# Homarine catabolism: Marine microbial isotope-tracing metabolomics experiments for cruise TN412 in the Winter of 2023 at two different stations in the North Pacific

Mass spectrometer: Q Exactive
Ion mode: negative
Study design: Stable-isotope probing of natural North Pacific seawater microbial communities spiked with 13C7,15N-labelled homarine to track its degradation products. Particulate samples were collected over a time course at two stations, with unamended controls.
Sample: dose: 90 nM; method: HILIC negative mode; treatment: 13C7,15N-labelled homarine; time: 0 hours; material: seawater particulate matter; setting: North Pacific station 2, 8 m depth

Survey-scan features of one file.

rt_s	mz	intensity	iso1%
708	159.067	3.0e5	-
708	90.009	3.0e5	-
708	107.024	2.7e5	-
708	65.997	2.5e5	-
708	162.067	2.3e5	-
708	93.008	2.2e5	-
708	186.078	2.1e5	-
708	108.019	2.1e5	-
708	144.056	1.9e5	-
708	189.078	1.8e5	-
708	149.046	1.6e5	-
708	98.024	1.6e5	-
708	146.071	1.4e5	-
708	160.051	1.4e5	-
708	187.062	1.4e5	-
708	96.056	1.4e5	-
708	198.078	1.3e5	-
708	134.071	1.2e5	-
708	146.035	1.2e5	-
708	152.046	9.6e4	-
708	161.083	9.4e4	-
708	140.046	9.1e4	-
708	216.089	8.4e4	-
708	185.083	8.4e4	-
708	204.089	7.7e4	-
708	139.050	7.2e4	-
708	113.035	7.0e4	-
708	135.030	6.9e4	-
708	100.039	6.6e4	-
708	196.062	6.6e4	-
708	225.089	6.5e4	-
708	188.057	6.3e4	-
708	159.030	5.8e4	-
708	137.046	5.6e4	-
708	94.040	4.5e4	-
708	239.105	4.3e4	-
709	66.009	3.6e5	-
709	67.029	1.4e5	-
709	111.019	1.1e5	-
709	158.046	7.6e4	-
709	94.004	6.5e4	-
709	188.094	5.9e4	-
709	122.071	5.2e4	-
709	199.073	4.7e4	-
709	117.045	4.7e4	-
709	108.011	4.2e4	-
709	155.036	4.2e4	-
709	144.975	4.2e4	-
709	255.100	4.0e4	-
710	91.021	2.0e5	-
710	104.024	8.1e4	-
710	174.078	7.9e4	-
710	72.008	5.5e4	-
710	146.054	5.5e4	-
710	148.112	4.6e4	-
710	181.958	3.9e4	-
711	61.017	1.9e5	-
712	61.017	3.4e5	-
712	214.081	1.5e5	-
712	211.912	6.7e4	-
712	212.236	4.1e4	-
713	211.037	1.1e5	-
713	280.104	6.3e4	-
713	174.067	1.0e5	-
713	84.027	7.1e4	-
713	193.073	7.0e4	-
713	167.043	4.5e4	-
713	116.034	4.3e4	-
714	211.074	4.4e4	-
714	195.051	4.1e4	-
715	267.072	3.7e5	17
715	127.050	7.3e4	-
716	76.987	2.3e5	-
716	97.040	1.6e5	-
716	89.013	1.6e5	-
716	69.008	1.5e5	-
716	99.019	1.2e5	-
716	134.071	1.0e5	-
716	84.019	1.0e5	-
716	110.043	9.6e4	-
716	133.059	9.1e4	-
716	117.020	8.3e4	-
716	79.029	7.8e4	-
716	61.036	6.5e4	-
716	76.003	6.5e4	-
716	95.060	5.5e4	-
716	169.051	5.4e4	-
716	122.071	5.2e4	-
716	146.024	4.7e4	-
716	72.992	4.1e4	-
716	255.100	3.9e4	-
717	96.008	6.4e4	-
717	331.115	5.3e4	-
717	151.062	4.1e4	-
719	116.927	1.6e5	-
720	212.132	4.8e4	-
720	283.638	4.2e4	-
721	131.045	1.5e5	-
722	162.078	9.0e4	-
722	164.082	8.0e4	-
722	137.046	6.9e4	-
722	84.027	4.8e4	-
724	61.996	3.4e5	-
724	61.004	6.1e4	-
725	280.906	6.2e4	-
725	248.922	5.7e4	-
725	61.027	4.8e4	-
725	239.923	4.8e4	-
726	188.939	9.4e4	-
727	246.930	1.4e5	-
727	256.947	4.5e4	-
727	169.098	4.4e4	-
728	142.962	5.3e4	-
728	116.927	2.0e5	-
728	206.937	4.3e4	-
730	212.235	5.0e4	-
730	257.921	3.8e4	-
732	61.001	2.4e5	-
732	341.109	1.8e5	-
732	166.022	1.2e5	-
732	304.921	5.8e4	-
732	237.089	3.9e4	-
733	173.977	5.1e4	-
734	312.902	6.3e4	-
734	256.911	4.2e4	-
736	346.056	7.1e4	-
736	322.919	5.2e4	-
736	115.014	4.3e4	-
736	94.039	4.1e4	-
738	238.949	1.1e5	-
739	198.956	7.0e4	-
742	166.957	4.2e4	-
743	104.034	7.8e4	-
743	200.057	4.3e4	-
744	214.081	1.2e5	-
744	61.027	6.0e4	-
745	122.035	3.3e5	-
745	176.057	4.5e4	-
745	257.921	4.5e4	-
745	119.035	3.9e4	-
747	74.024	3.1e5	-
747	214.048	1.8e5	-
747	188.057	7.5e4	-
747	95.060	4.8e4	-
748	95.024	2.5e5	-
748	175.062	2.0e5	-
748	177.078	1.6e5	-
748	116.024	1.5e5	-
748	138.066	1.5e5	-
748	125.035	1.4e5	-
748	119.060	9.7e4	-
748	98.035	8.1e4	-
748	201.078	7.8e4	-
748	140.046	7.7e4	-
748	190.974	5.9e4	-
748	76.003	5.1e4	-
748	188.094	4.5e4	-
748	94.040	4.4e4	-
748	176.046	4.2e4	-
748	167.057	4.0e4	-
748	155.035	3.9e4	-
748	147.056	3.9e4	-
749	123.055	3.2e5	-
749	110.035	2.7e5	-
749	147.067	2.3e5	-
749	121.040	1.5e5	-
749	173.046	1.3e5	-
749	108.056	1.2e5	-
749	216.089	1.1e5	-
749	94.029	9.2e4	-
749	164.046	8.1e4	-
749	203.093	7.1e4	-
749	178.062	6.3e4	-
749	146.054	6.1e4	-
749	115.029	5.7e4	-
749	147.030	5.2e4	-
749	93.045	5.0e4	-
749	84.044	4.8e4	-
749	283.638	4.4e4	-
749	122.071	4.4e4	-
749	154.061	4.2e4	-
749	110.024	4.1e4	-
749	149.054	3.9e4	-
749	172.051	3.9e4	-
749	199.062	3.8e4	-
750	118.040	3.7e5	-
750	133.051	3.6e5	-
750	111.055	2.1e5	-
750	89.013	1.4e5	-
750	198.078	1.2e5	-
750	190.073	1.1e5	-
750	135.055	1.0e5	-
750	165.077	8.5e4	-
750	162.078	8.3e4	-
750	191.093	7.0e4	-
750	150.030	6.6e4	-
750	191.057	6.0e4	-
750	94.004	5.4e4	-
750	151.051	5.4e4	-
750	158.035	5.2e4	-
750	143.035	4.3e4	-
750	148.062	4.1e4	-
750	180.077	4.1e4	-
751	120.019	9.5e4	-
751	156.056	8.4e4	-
751	200.094	8.4e4	-
751	61.036	7.4e4	-
751	117.045	5.7e4	-
751	137.046	5.5e4	-
751	243.100	4.4e4	-
751	119.048	4.1e4	-
751	229.084	3.8e4	-
752	61.001	2.7e5	-
753	291.990	8.3e4	-
753	199.074	4.5e4	-
754	76.987	1.6e5	-
754	284.009	6.2e4	-
754	176.082	6.1e4	-
754	230.105	3.9e4	-
755	61.027	5.9e4	-
755	193.072	5.0e4	-
756	80.011	3.0e5	-
756	96.959	2.9e5	-
756	119.024	1.5e5	-
756	135.067	1.4e5	-
756	144.975	1.3e5	-
756	208.020	9.7e4	-
756	179.057	8.3e4	-
756	115.003	5.7e4	-
756	273.992	3.8e4	-
757	324.002	4.0e4	-
758	147.042	1.4e5	-
758	226.018	1.3e5	-
758	315.069	5.4e4	-
759	186.025	2.8e5	-
759	93.033	2.4e5	-
759	143.107	1.0e5	-
759	152.059	7.8e4	-
759	315.081	5.5e4	-
760	151.062	1.2e5	-
761	61.017	3.7e5	-
761	122.967	2.5e5	-
761	214.080	1.5e5	-
761	214.081	1.5e5	-
761	188.939	1.5e5	-
761	202.003	7.1e4	-
761	212.235	4.0e4	-
762	61.017	2.6e5	-
762	211.912	5.8e4	-
762	194.997	5.1e4	-
763	76.987	1.9e5	-
763	181.014	7.5e4	-
763	79.029	5.3e4	-
763	137.046	4.4e4	-
764	103.998	7.0e4	-
766	162.078	4.7e4	-
767	158.046	4.2e4	-
768	339.037	7.4e4	-
768	78.958	6.5e4	-
768	115.029	4.6e4	-
769	339.025	5.2e4	-
771	194.906	4.0e4	-
772	88.039	6.5e4	-
775	132.029	3.8e5	-
775	154.011	5.1e4	-
776	183.067	5.5e4	-
776	185.083	4.7e4	-
776	152.046	4.7e4	-
777	107.037	4.1e4	-
778	272.924	4.5e4	-
779	256.911	5.6e4	-
779	210.078	4.1e4	-
779	61.004	4.0e4	-
779	123.019	3.9e4	-
780	214.081	1.5e5	-
780	95.975	4.1e4	-
780	257.922	4.0e4	-
780	127.050	3.8e4	-
782	76.990	2.5e5	-
783	61.001	2.4e5	-
787	268.919	6.3e4	-
787	174.067	4.3e4	-
787	108.039	4.1e4	-
787	212.236	4.1e4	-
788	211.912	6.3e4	-
788	206.937	4.8e4	-
790	117.091	8.1e4	-
790	264.928	4.6e4	-
790	182.955	3.9e4	-
791	171.006	1.3e5	-
791	61.036	6.5e4	-
791	415.146	4.9e4	-
791	277.918	4.1e4	-
793	142.962	5.7e4	-
793	134.981	8.9e4	-
793	215.010	5.6e4	-
795	93.008	1.5e5	-
795	158.046	5.1e4	-
795	162.078	3.9e4	-
795	200.094	3.9e4	-
796	147.029	1.7e5	-
797	123.055	1.5e5	-
797	147.067	1.1e5	-
797	139.050	4.7e4	-
799	323.029	4.8e4	-
802	249.921	4.2e4	-
803	61.017	2.7e5	-
804	61.115	1.4e5	-
806	116.927	1.6e5	-
806	61.027	5.8e4	-
806	268.919	4.8e4	-
807	61.002	9.2e4	-
809	148.112	4.7e4	-
809	239.923	4.6e4	-
809	79.029	4.2e4	-
810	101.060	1.4e5	-
810	248.922	7.0e4	-
810	177.040	6.8e4	-
811	145.013	1.1e5	-
811	277.918	4.3e4	-
811	249.423	4.1e4	-
812	188.939	2.6e5	-
812	162.959	2.1e5	-
812	228.932	1.9e5	-
812	166.957	1.8e5	-
812	96.959	9.6e4	-
812	294.905	9.3e4	-
812	144.974	7.4e4	-
812	72.008	5.1e4	-
812	160.062	4.6e4	-
812	158.046	4.5e4	-
813	101.023	8.7e4	-
813	236.915	4.7e4	-
813	362.911	4.6e4	-
814	272.924	5.2e4	-
814	181.958	4.3e4	-
814	167.057	3.9e4	-
815	214.933	5.4e4	-
816	100.003	4.1e4	-
816	174.940	3.8e4	-
817	61.017	2.4e5	-
820	149.046	1.1e5	-
820	134.981	9.9e4	-
820	225.089	5.1e4	-
820	188.057	4.9e4	-
820	210.078	4.2e4	-
820	191.093	4.2e4	-
820	94.963	3.9e4	-
820	268.919	3.9e4	-
821	87.044	3.0e5	-
821	89.023	7.3e4	-
824	277.918	5.0e4	-
825	61.115	1.1e5	-
826	89.013	7.7e4	-
829	175.024	1.8e5	-
830	122.035	3.1e5	-
830	141.965	4.6e4	-
831	122.967	2.9e5	-
831	162.959	1.8e5	-
831	188.939	1.7e5	-
831	228.932	1.4e5	-
831	96.959	8.2e4	-
831	138.030	5.6e4	-
831	144.975	5.5e4	-
831	94.004	4.8e4	-
831	294.904	4.0e4	-
831	151.039	4.0e4	-
832	103.003	2.0e5	-
832	135.944	1.5e5	-
832	211.912	4.6e4	-
832	93.045	4.0e4	-
833	61.017	3.9e5	-
833	211.945	4.1e4	-
834	122.035	3.1e5	-
834	144.056	1.6e5	-
834	183.067	8.5e4	-
834	201.078	8.2e4	-
834	230.105	5.7e4	-
834	182.955	5.5e4	-
834	112.039	4.8e4	-
834	117.019	4.3e4	-
835	131.035	3.7e5	-
835	134.035	3.2e5	-
835	157.051	2.8e5	-
835	150.066	2.5e5	-
835	147.067	2.1e5	-
835	65.997	2.0e5	-
835	93.008	1.9e5	-
835	186.078	1.7e5	-
835	76.987	1.6e5	-
835	97.040	1.6e5	-
835	189.078	1.4e5	-
835	69.008	1.3e5	-
835	161.046	1.1e5	-
835	173.083	1.1e5	-
835	198.078	1.0e5	-
835	173.046	9.8e4	-
835	137.035	9.4e4	-
835	187.062	9.1e4	-
835	108.056	9.1e4	-
